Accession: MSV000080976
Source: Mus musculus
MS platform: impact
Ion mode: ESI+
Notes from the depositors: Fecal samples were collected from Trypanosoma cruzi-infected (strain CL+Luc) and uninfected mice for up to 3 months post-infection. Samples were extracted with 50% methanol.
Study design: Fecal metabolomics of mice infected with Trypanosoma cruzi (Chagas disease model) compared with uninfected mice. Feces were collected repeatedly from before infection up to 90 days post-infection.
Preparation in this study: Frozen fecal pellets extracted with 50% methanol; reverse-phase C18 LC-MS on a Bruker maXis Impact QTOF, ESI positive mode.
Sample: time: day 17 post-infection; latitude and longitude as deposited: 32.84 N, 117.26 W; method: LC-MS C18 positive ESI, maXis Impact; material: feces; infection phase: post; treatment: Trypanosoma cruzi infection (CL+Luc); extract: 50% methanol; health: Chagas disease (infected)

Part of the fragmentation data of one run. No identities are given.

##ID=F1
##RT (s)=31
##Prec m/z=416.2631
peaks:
86.103 10.8
132.107 13.6
172.086 10.8
190.097 7.4
275.182 15.0
285.169 34.4
286.167 9.0
287.164 7.3
303.180 100.0
304.182 19.2
305.178 10.7
319.160 7.7
321.191 25.5
322.191 6.9
END

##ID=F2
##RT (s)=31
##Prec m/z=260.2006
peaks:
84.088 54.0
86.104 100.0
119.026 6.8
130.058 13.3
130.092 11.9
132.108 71.7
147.020 8.1
162.066 5.8
193.027 7.1
195.118 13.0
211.037 7.6
213.128 10.6
229.047 25.7
254.058 12.0
END

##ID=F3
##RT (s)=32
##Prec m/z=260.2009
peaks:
84.051 8.7
84.088 89.8
84.967 7.3
86.104 100.0
87.106 7.9
129.010 9.5
130.055 16.5
130.091 11.8
132.107 66.5
147.020 8.3
195.118 16.0
213.128 7.4
229.047 24.1
254.060 15.6
END

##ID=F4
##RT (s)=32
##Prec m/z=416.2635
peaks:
86.104 13.7
132.108 8.6
172.086 11.4
258.159 5.8
275.184 18.2
285.170 26.2
286.120 6.2
286.172 9.0
287.166 6.3
303.181 100.0
304.181 24.0
305.181 11.2
321.188 21.1
322.195 7.4
END

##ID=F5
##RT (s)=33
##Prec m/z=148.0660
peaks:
61.020 5.8
74.033 4.2
84.052 87.5
84.088 100.0
85.090 5.4
87.001 16.7
91.062 5.1
96.994 9.1
100.120 6.2
102.061 6.2
105.011 11.7
123.019 7.7
130.091 4.0
146.034 3.9
END

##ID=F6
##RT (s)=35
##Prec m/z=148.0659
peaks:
61.020 6.7
67.063 3.8
74.031 6.5
84.052 99.1
84.088 100.0
85.037 4.7
85.092 8.3
87.000 16.9
91.060 7.8
100.118 5.4
104.056 3.8
105.010 14.0
110.018 6.3
128.026 4.4
END

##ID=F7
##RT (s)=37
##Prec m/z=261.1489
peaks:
84.051 11.3
84.088 100.0
85.091 11.4
86.103 73.7
102.061 8.8
129.110 8.7
130.057 15.3
130.093 9.2
132.109 9.8
148.067 10.1
195.119 10.1
200.131 13.2
246.094 11.6
254.059 20.1
END

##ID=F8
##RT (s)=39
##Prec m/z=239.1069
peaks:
84.087 7.4
86.104 9.5
91.062 9.4
95.055 6.9
119.057 22.3
123.050 22.8
130.093 10.0
136.081 100.0
146.065 13.3
147.049 9.2
150.061 7.2
162.061 23.8
165.058 18.4
191.046 7.2
END

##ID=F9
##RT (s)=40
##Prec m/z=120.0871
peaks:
77.046 29.2
78.051 5.2
91.060 43.5
92.064 4.5
95.056 23.7
102.053 9.4
103.061 100.0
104.062 7.6
105.052 63.8
106.053 13.5
118.074 8.9
120.086 26.5
END

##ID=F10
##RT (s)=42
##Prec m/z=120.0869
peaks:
77.046 28.0
91.062 34.8
92.065 4.3
93.076 4.2
95.055 27.2
96.058 2.0
102.053 5.9
103.061 100.0
104.063 7.3
105.051 65.8
106.053 2.8
118.072 8.2
120.086 12.9
END

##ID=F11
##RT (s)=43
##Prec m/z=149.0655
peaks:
77.045 23.7
84.052 100.0
84.087 66.9
85.055 7.6
87.001 9.1
91.060 10.1
95.057 14.2
102.059 12.0
103.061 44.6
104.066 7.8
105.011 25.5
105.051 46.5
123.020 9.6
135.037 7.8
END

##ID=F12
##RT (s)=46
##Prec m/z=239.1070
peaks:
84.088 7.4
91.061 7.3
119.056 16.5
123.050 32.7
134.068 6.4
136.082 100.0
137.084 7.1
146.068 9.4
147.050 7.9
150.062 9.9
162.061 25.2
165.059 16.1
179.062 8.8
182.088 7.6
END
